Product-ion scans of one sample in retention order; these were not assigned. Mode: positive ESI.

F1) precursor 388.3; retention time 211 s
strong (>30%): 129.1 111.0 101.1 71.1 57.1
medium (5-30%): 83.0 55.1 43.1
weak (<5%): 147.1 59.1

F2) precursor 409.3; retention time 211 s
strong (>30%): 325.8 288.7 196.9 182.4 172.1 136.4 91.1 55.1
medium (5-30%): 346.5 291.5 251.3 249.2 238.5 227.0 175.6 168.5 160.4 153.0 98.7 96.7 83.1 65.0

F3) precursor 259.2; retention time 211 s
strong (>30%): 83.1 55.1
medium (5-30%): 163.7 124.1 101.1 83.9 71.1 58.1 55.1 43.1 41.0
weak (<5%): 152.5 147.1 137.8 130.9 129.4 111.0 71.1 70.6 62.3 45.6 44.1

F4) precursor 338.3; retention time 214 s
strong (>30%): 256.3 55.1
medium (5-30%): 338.3 216.2 180.7 174.3 149.1 130.6 97.7 97.1 95.1 88.1 83.1 81.1 69.6 69.1 57.1 55.1 55.0 46.7 43.1
weak (<5%): 312.8

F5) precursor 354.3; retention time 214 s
strong (>30%): 88.1 87.0
medium (5-30%): 354.4 337.2 250.9 195.9 194.6 179.2 173.2 173.1 139.3 117.0 114.6 110.8 106.2 95.5 70.1 67.5 67.1 43.1 42.3 41.0

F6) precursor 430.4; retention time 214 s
strong (>30%): 60.1 57.1
medium (5-30%): 430.4 395.3 361.7 360.8 313.5 311.3 311.3 276.6 266.3 170.3 166.3 130.2 114.9 111.4 68.0 65.6 62.7 60.2 60.1 57.1

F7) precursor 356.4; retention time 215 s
strong (>30%): 62.1 44.0 43.1
medium (5-30%): 345.7 338.3 324.2 241.6 237.7 177.7 129.5 103.4 95.1 88.1 85.1 81.1 71.1 71.1 69.1 57.1 54.5 45.0
weak (<5%): 159.5

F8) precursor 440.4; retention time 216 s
strong (>30%): 144.1 62.0
medium (5-30%): 432.8 390.7 350.5 336.6 289.6 259.9 226.4 182.4 144.8 144.2 144.1 139.4 83.9 83.2 83.1 62.6 62.4 62.1 55.1 42.7

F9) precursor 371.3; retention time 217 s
strong (>30%): 129.1 111.0 101.1 55.1
medium (5-30%): 304.8 268.8 229.8 129.3 103.9 101.1 87.0 86.0 83.0 82.4 71.1 57.1 56.1 55.1 55.1
weak (<5%): 302.0 83.1 71.1

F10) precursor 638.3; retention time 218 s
strong (>30%): 621.3 565.2 509.2 335.2 279.1
medium (5-30%): 622.3 510.2 453.1 271.2 269.2 223.0 215.2 159.1 57.1
weak (<5%): 621.5 621.5 566.2 433.1 271.3 223.1 185.1 175.0

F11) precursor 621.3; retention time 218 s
strong (>30%): 621.3 509.2 453.1 279.1
medium (5-30%): 565.2 509.3 433.1 397.1 335.2 297.1 277.1 271.2 243.2 232.7 223.1 215.1 159.1 147.1 57.1
weak (<5%): 389.2 377.1 281.1

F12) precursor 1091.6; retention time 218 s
strong (>30%): 471.2
medium (5-30%): 643.3 472.2

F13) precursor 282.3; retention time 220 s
strong (>30%): 282.3 116.5 57.1 44.1 43.1
medium (5-30%): 274.1 254.1 245.5 224.1 206.9 187.6 187.0 176.1 168.7 159.7 122.9 70.0 57.1 44.4 44.1 43.1 41.0

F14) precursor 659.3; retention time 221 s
strong (>30%): 659.3
medium (5-30%): 659.6 659.4 540.6 478.5 344.7 275.0 171.3 51.0
weak (<5%): 589.3 579.7 578.0 486.7 299.7 256.3 253.5 152.6 145.4 141.3 79.3 68.1 60.7

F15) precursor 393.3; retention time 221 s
strong (>30%): 393.3
medium (5-30%): 306.7 251.4 243.7 233.3 232.2 222.3 179.0 169.1 157.6 154.8 129.5 116.1 107.1 101.5 97.5 95.4 84.7 78.0 75.8 71.8 57.0

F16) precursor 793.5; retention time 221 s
strong (>30%): 793.5
medium (5-30%): 793.7 651.6 641.1 588.8 172.1 121.6 107.5
weak (<5%): 793.8 654.7 513.3 512.3 272.8 267.7 244.9 226.3 77.8 77.0 65.7 48.0 47.8 46.3

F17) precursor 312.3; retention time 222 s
strong (>30%): 312.3 57.1 46.1
medium (5-30%): 130.1 116.1 102.1 72.0 71.1 55.1 55.0 43.1 41.0
weak (<5%): 312.5 136.0 118.1 102.1 100.1 72.1 72.1 69.1 57.1 55.1

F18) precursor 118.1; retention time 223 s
strong (>30%): 58.1
medium (5-30%): 112.5 107.9 100.4 99.7 68.7 65.7 59.1 59.0 52.8 46.8 40.3

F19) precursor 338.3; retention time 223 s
strong (>30%): 111.1 55.1
medium (5-30%): 336.8 295.6 287.9 266.8 265.1 257.8 219.3 177.3 159.4 149.3 119.3 107.1 93.1 82.1 82.1 60.1 57.1 57.0 55.3 55.1

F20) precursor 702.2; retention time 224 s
strong (>30%): 429.1 355.1 341.0
medium (5-30%): 627.8 555.3 497.4 445.1 396.9 371.1 358.9 356.1 297.1 289.6 281.0 267.0 223.1 223.1 221.1 185.5 105.1 73.0 68.2

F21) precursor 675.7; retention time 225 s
strong (>30%): 338.3 321.3
medium (5-30%): 240.3 240.2 184.2 139.1 123.1 97.1 69.1
weak (<5%): 607.5 394.4 344.0 340.2 303.3 269.3 205.8 184.9 156.1 114.2 111.1 108.1 43.0

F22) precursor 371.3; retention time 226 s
strong (>30%): 111.0 101.1 71.1 57.1 55.1
medium (5-30%): 356.1 267.7 262.4 240.8 210.8 180.2 131.6 129.1 117.9 111.1 83.0 69.8 68.3 55.1 50.2 47.4 43.1

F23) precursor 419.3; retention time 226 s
strong (>30%): 419.4 149.0 85.1 71.1 43.1
medium (5-30%): 388.3 348.2 330.2 237.1 209.8 166.2 149.3 149.1 130.6 128.8 93.0 86.4 85.9 71.2 57.1 57.1 50.4

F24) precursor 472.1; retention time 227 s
strong (>30%): 172.1 116.1 57.1
medium (5-30%): 472.1 173.1 60.0 58.1 41.0
weak (<5%): 472.2 192.1 174.1 151.1 117.1 116.1 57.1 41.1

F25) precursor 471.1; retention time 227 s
strong (>30%): 471.1 172.1 116.1 60.0 57.1
medium (5-30%): 268.0 190.1 173.1 128.1 116.1 41.0
weak (<5%): 471.2 471.2 172.3 172.2 128.2 122.2 117.1 58.1 57.1

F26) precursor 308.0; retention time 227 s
strong (>30%): 266.0 234.0 204.1 190.1 162.0 148.0 62.9 57.1 41.0
medium (5-30%): 177.0 146.0 138.1 134.9 121.9 116.1 114.0 108.9 89.0 73.0 70.1 60.0 55.1

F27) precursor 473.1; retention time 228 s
strong (>30%): 473.1 172.1 116.1 57.1
medium (5-30%): 350.3 270.0 174.1 150.9 128.1 118.0 117.0 116.1 60.0 41.0
weak (<5%): 379.8 173.1 172.4 116.6 88.0 82.4 60.0 57.1

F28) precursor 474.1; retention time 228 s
strong (>30%): 173.1 117.1 116.1 60.0 57.1
medium (5-30%): 474.1 172.1 58.1 41.0
weak (<5%): 474.2 260.7 254.6 200.8 172.2 118.0 116.9 116.2 95.4 65.3 62.8 60.1 58.1

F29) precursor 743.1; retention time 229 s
strong (>30%): 476.1 475.1 474.1 473.1 174.1 133.1
medium (5-30%): 743.0 558.8 526.7 475.2 474.2 473.2 472.2 472.1 471.1 374.3 270.0 268.3 268.0 172.1 117.1 110.0

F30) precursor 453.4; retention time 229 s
strong (>30%): 310.3
medium (5-30%): 265.2 265.1 257.2 62.1 45.0 44.1
weak (<5%): 429.5 428.2 378.5 362.7 320.4 313.7 311.8 311.3 304.6 270.7 247.3 229.7 211.1 113.8 44.1

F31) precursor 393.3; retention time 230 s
strong (>30%): 306.7
medium (5-30%): 358.3 306.8 306.8 289.3 277.8 270.3 253.9 187.0 136.8 134.8 133.1 98.7 96.1 94.4 76.1 51.3 41.9 41.0
weak (<5%): 75.8 66.1 41.1

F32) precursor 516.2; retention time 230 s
strong (>30%): 281.1 116.1
medium (5-30%): 477.1 454.0 391.4 377.0 357.0 330.9 311.1 283.9 252.9 246.7 183.0 172.2 172.1 172.1 169.0 151.1 124.4 116.1 115.5 113.4

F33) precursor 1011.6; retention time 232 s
strong (>30%): 1011.6
medium (5-30%): 809.5 474.0 297.6 267.5 219.2
weak (<5%): 1011.9 956.5 943.9 849.8 768.0 539.4 420.5 364.9 312.7 311.0 257.7 237.7 96.2 55.7 42.3 40.8

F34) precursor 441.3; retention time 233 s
strong (>30%): 441.3 315.1 261.7 69.1
medium (5-30%): 441.4 322.0 316.7 315.2 278.1 253.6 251.4 181.6 165.4 140.1 136.9 124.7 120.5 110.3 82.1 55.3 48.8 40.2

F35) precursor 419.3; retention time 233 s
strong (>30%): 149.0 71.1 57.1 43.1
medium (5-30%): 158.0 150.5 150.0 121.0 85.1 43.1
weak (<5%): 364.3 293.8 153.4 149.1 102.3 93.0 85.1 83.9 81.8 71.2 55.6 41.3

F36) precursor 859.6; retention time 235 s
strong (>30%): 441.3
medium (5-30%): 859.7 848.5 783.5 469.1 443.7 442.3 441.4 386.4 315.2 315.2 175.2 175.1 171.4 152.5 151.7 98.0 85.5 72.2
weak (<5%): 765.8 638.2 53.5

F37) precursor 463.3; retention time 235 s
strong (>30%): 296.3
medium (5-30%): 448.7 445.0 364.9 338.1 319.3 300.2 296.4 285.9 269.5 224.0 207.3 170.9 158.4 151.7 130.7 121.9 112.5 109.2 91.1 49.6 45.0

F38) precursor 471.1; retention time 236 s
strong (>30%): 172.1 116.1 60.0
medium (5-30%): 399.8 353.8 308.8 289.6 257.3 245.9 233.8 206.4 176.8 172.5 172.4 151.8 128.1 104.4 75.1 60.0 50.6 45.8 40.5

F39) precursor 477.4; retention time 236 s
strong (>30%): 310.3 61.0 59.1
medium (5-30%): 477.4 477.2 436.3 381.5 374.3 355.7 311.2 282.3 238.6 238.6 194.0 194.0 152.8 134.1 81.1 81.1 71.1 61.1 61.1

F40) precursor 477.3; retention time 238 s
strong (>30%): 310.3 194.0
medium (5-30%): 311.3 211.0 177.0 59.1
weak (<5%): 459.4 312.9 311.4 310.9 310.6 310.5 310.4 297.8 195.0 194.5 109.1 109.0 57.1

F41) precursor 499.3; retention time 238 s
strong (>30%): 499.3
medium (5-30%): 499.5 479.3 441.9 376.2 303.5 279.2 251.7 226.9 213.0 188.3 135.0 134.6 72.7
weak (<5%): 482.7 364.4 305.7 236.4 226.5 165.9 100.2 58.2

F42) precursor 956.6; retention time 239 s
strong (>30%): 956.6
medium (5-30%): 956.8
weak (<5%): 956.9 956.9 945.4 941.3 854.8 835.7 766.8 567.7 472.2 445.4 332.4 260.1 252.4 229.1 183.5 104.4 103.6 90.8 78.1 58.4

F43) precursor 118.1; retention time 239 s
strong (>30%): 58.1
medium (5-30%): 115.5 107.6 105.2 98.1 96.4 73.9 59.7 58.1 57.1 45.0

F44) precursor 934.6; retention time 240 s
strong (>30%): 749.4 731.4 693.4 637.3 581.2 527.3 471.2 415.2
medium (5-30%): 934.7 899.6 694.3 676.4 675.3 670.7 639.4 638.3 583.4 563.2 552.5 416.2 415.3 337.7

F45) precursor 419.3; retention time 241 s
strong (>30%): 149.0 71.1
medium (5-30%): 349.4 314.0 265.0 226.9 149.1 85.1 74.0 57.1 43.1
weak (<5%): 311.0 279.7 243.9 203.1 196.4 87.0 61.9 55.8 43.1 41.3 40.3

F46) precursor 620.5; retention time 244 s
strong (>30%): 620.5
medium (5-30%): 620.4 575.6 521.5 453.2 432.4 387.5 341.6 289.0 277.2 276.8 271.9 244.3 234.6 233.2 213.2 194.8 187.2 158.4 76.9 60.7 43.6

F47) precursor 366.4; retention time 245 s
strong (>30%): 284.3
medium (5-30%): 366.4 366.4 186.2 167.8 116.1 109.1 102.1 88.1 88.1 81.0 74.1 57.1 55.1
weak (<5%): 284.4 270.7 263.1 231.6 112.2 90.3 61.2 40.6

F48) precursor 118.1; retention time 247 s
strong (>30%): 58.1
medium (5-30%): 116.3 86.4 78.7 71.9 58.3 58.1 57.9
weak (<5%): 78.2 59.6 54.7

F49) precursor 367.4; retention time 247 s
strong (>30%): 285.3
medium (5-30%): 367.4 308.6 285.5 285.3 277.3 205.0 102.1 102.1 60.1 58.6 53.2 52.3
weak (<5%): 236.7 156.7 134.7 114.2 110.1 70.1 60.3 44.1 40.5

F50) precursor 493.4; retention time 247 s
strong (>30%): 493.4 327.2
medium (5-30%): 493.5 488.7 433.5 349.6 342.0 308.9 282.5 282.3 273.0 239.5 212.9 188.9 179.5 161.4 161.3 139.0 121.1 114.9 91.0 82.6

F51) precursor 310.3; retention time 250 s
strong (>30%): 310.3 57.1
medium (5-30%): 130.1 98.1 71.1 69.1 44.0 43.1 41.0
weak (<5%): 310.5 259.7 244.6 228.1 223.5 207.6 130.2 126.2 71.1 67.1 60.3 55.1 55.0

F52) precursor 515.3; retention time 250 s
strong (>30%): 515.3 474.2 458.2 452.1 450.0 397.7 367.1 366.1 349.1 299.8 240.0 215.2 206.7 161.7 159.6 142.1 94.5 77.4 70.4 57.2 52.6 47.4

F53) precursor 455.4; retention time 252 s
strong (>30%): 200.2 199.2 156.1 57.1
medium (5-30%): 447.1 440.5 407.2 333.7 331.8 257.6 248.7 242.5 238.5 230.3 215.1 189.7 182.4 158.2 156.2 143.1 72.4 56.6

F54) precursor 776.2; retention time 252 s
strong (>30%): 712.5 445.1 429.1 371.1 297.1 297.1 281.1
medium (5-30%): 503.1 446.8 415.0 381.2 365.4 355.6 355.1 355.1 294.2 267.0 223.1 164.7 158.2 147.1 142.6

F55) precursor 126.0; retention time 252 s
strong (>30%): 112.0
medium (5-30%): 122.7 90.4 65.0 51.5 51.0 44.6

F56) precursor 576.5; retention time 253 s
strong (>30%): 576.5 323.3
medium (5-30%): 576.6 476.6 461.3 433.5 427.1 383.8 270.9 265.3 261.2 226.0 207.1 172.2 141.4 140.3 126.9 95.5 86.3 55.8 52.1 43.8

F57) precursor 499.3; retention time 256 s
strong (>30%): 499.3 385.2 310.3 89.1
medium (5-30%): 499.3 434.6 418.8 333.1 310.8 298.0 257.6 237.8 222.6 214.5 159.0 145.7 139.8 127.5 89.1 83.6 66.5 54.0

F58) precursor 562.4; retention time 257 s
strong (>30%): 562.4 281.2
medium (5-30%): 562.6 283.7 265.3 166.7 95.1 45.0
weak (<5%): 562.8 556.2 538.6 430.0 403.6 377.6 343.9 290.6 239.9 238.5 149.3 97.1 59.9 55.9

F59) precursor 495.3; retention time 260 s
strong (>30%): 495.3 495.2 460.7 405.0 213.1 210.6 127.4
medium (5-30%): 495.3 490.0 379.6 287.8 214.6 177.9 154.1 125.2 122.0 111.4 91.4 80.6 76.9 69.0 53.6

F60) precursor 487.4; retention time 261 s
strong (>30%): 487.4 282.3 172.1
medium (5-30%): 399.3 353.5 309.1 300.2 268.7 260.0 201.9 183.1 179.8 170.4 118.4 116.1 102.3 89.1 80.2 69.5 59.5 57.1 45.0

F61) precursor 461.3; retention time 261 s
strong (>30%): 195.1 177.0
medium (5-30%): 461.3 311.3 127.6 109.0 105.6 95.1 81.1 62.8 57.6 54.1 43.1
weak (<5%): 461.5 461.4 377.0 351.4 320.1 291.6 230.2 130.6 96.2

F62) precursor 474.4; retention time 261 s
strong (>30%): 271.9 257.2 183.2
medium (5-30%): 474.4 462.6 450.9 361.4 277.8 240.0 233.2 226.1 218.5 194.2 183.2 176.6 140.3 124.2 117.1 112.4 111.5 85.1 58.1

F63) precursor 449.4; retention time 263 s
strong (>30%): 449.4
medium (5-30%): 443.4 440.0 421.5 419.3 396.6 295.7 294.7 273.7 256.6 249.6 230.3 218.1 204.1 168.9 167.7 157.3 139.1 109.0 81.5 75.5 62.4

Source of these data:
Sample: run type: pooled QC; method: Q-TOF, positive mode, MS/MS
Project: Metabolomics Workbench ST000339 - GNPS - Metabolites in peritoneal macrophages and bone marrow derived macrophages
